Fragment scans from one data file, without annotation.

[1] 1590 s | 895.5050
    picco 423.362: 100
    picco 405.352: 70
    picco 424.368: 35
    picco 599.396: 34
    picco 406.357: 25
    picco 877.497: 23
    picco 731.439: 21
    picco 189.163: 17
    picco 600.401: 14
    picco 177.163: 12
    picco 269.227: 12
    picco 878.502: 11
    picco 732.442: 10
    picco 267.211: 8
